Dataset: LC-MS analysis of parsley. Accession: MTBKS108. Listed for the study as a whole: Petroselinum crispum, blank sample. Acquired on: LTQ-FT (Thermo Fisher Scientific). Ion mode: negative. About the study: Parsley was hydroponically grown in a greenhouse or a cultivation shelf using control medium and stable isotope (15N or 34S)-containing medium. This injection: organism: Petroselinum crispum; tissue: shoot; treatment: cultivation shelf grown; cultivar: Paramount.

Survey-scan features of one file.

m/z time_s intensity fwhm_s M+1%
481.0962 803 2.1e4 13 -
614.1734 805 5.1e4 22 -
560.7625 805 3.5e4 49 -
751.7771 805 2.5e4 48 -
503.1621 806 1.1e5 14 25
439.0764 806 8.5e4 37 -
373.1352 806 6.1e4 30 -
690.9464 806 5.4e4 34 -
677.0259 806 4.7e4 49 -
483.0743 806 4.5e4 49 -
520.7170 806 4.4e4 51 -
674.4885 806 4.2e4 49 -
519.2145 806 4.2e4 48 -
675.7548 806 4.1e4 49 -
789.6518 806 3.9e4 10 -
345.4795 806 3.1e4 12 -
502.5110 806 3.0e4 35 -
368.5114 806 2.9e4 10 -
671.9696 806 2.9e4 53 -
425.2073 806 2.5e4 10 -
325.1583 806 2.5e4 13 -
516.8535 806 2.2e4 48 -
1122.3755 807 5.1e4 51 -
517.9691 807 3.1e4 51 -
479.8538 807 2.8e4 49 -
966.1310 807 2.8e4 51 -
1007.3323 807 2.6e4 9 -
629.1020 807 2.4e4 13 -
613.6953 807 2.4e4 46 -
1106.3131 808 9.1e4 17 44
750.2106 808 6.8e4 49 -
747.0959 808 5.7e4 49 -
381.1038 808 4.8e4 14 -
480.4945 808 3.7e4 47 -
651.0949 808 3.4e4 15 -
750.9931 808 2.6e4 42 -
518.3422 808 2.2e4 51 -
665.2152 810 8.2e4 13 30
383.1119 810 7.1e4 13 -
993.2116 810 4.8e4 15 36
552.7581 810 4.7e4 35 -
179.0556 811 6.7e4 7 -
605.1576 811 6.1e4 13 -
781.1874 811 3.5e4 29 -
614.1893 811 3.4e4 13 -
1161.2680 811 2.6e4 16 -
297.0828 812 6.1e4 15 -
765.2004 812 2.2e4 14 -
1093.3097 814 5.8e4 12 42
751.1918 815 8.9e4 12 31
981.2128 815 3.3e4 8 -
179.0557 817 9.3e4 11 -
409.0753 817 9.1e4 11 14
179.0563 817 6.2e4 10 -
359.1194 817 4.7e4 10 -
863.2892 817 4.0e4 11 30
403.1095 820 5.2e4 10 -
634.1242 820 3.6e4 10 -
227.0774 820 3.3e4 14 -
329.0728 820 2.9e4 12 -
677.1549 820 2.6e4 8 -
637.2197 820 2.2e4 8 -
341.1089 822 8.4e4 12 15
491.1618 822 5.3e4 14 20
746.2207 822 4.7e4 10 24
617.1335 822 4.0e4 10 -
431.1044 822 3.3e4 12 -
1084.1859 822 2.6e4 14 41
781.2031 824 1.1e5 14 29
439.0859 824 9.4e4 12 16
742.0681 824 5.2e4 12 22
269.0515 824 4.8e4 12 -
385.1350 824 3.4e4 9 -
251.0411 824 2.3e4 14 -
383.0831 825 8.1e4 10 17
533.1366 825 2.6e4 12 -
389.1301 827 1.1e5 7 -
477.1462 827 9.8e4 7 -
403.1458 827 3.4e4 7 -
565.1625 827 3.0e4 8 -
223.0461 827 2.3e4 10 -
769.2020 827 2.3e4 8 -
683.2250 829 1.2e5 10 -
537.2038 829 1.1e5 5 -
563.1829 829 7.6e4 7 -
1055.3551 829 5.2e4 5 -
225.0616 829 3.3e4 8 -
523.1883 829 2.6e4 5 -
371.0832 829 2.4e4 12 -
603.1778 830 6.5e4 7 20
985.2896 830 5.2e4 7 -
607.1728 830 4.8e4 7 -
547.1519 830 3.2e4 19 -
531.1567 830 2.3e4 10 -
843.1053 832 1.1e5 12 -
962.2552 832 1.0e5 12 -
964.8371 832 9.9e4 12 -
841.2459 832 9.4e4 5 26
612.6504 832 8.6e4 12 -
959.6869 832 8.6e4 12 -
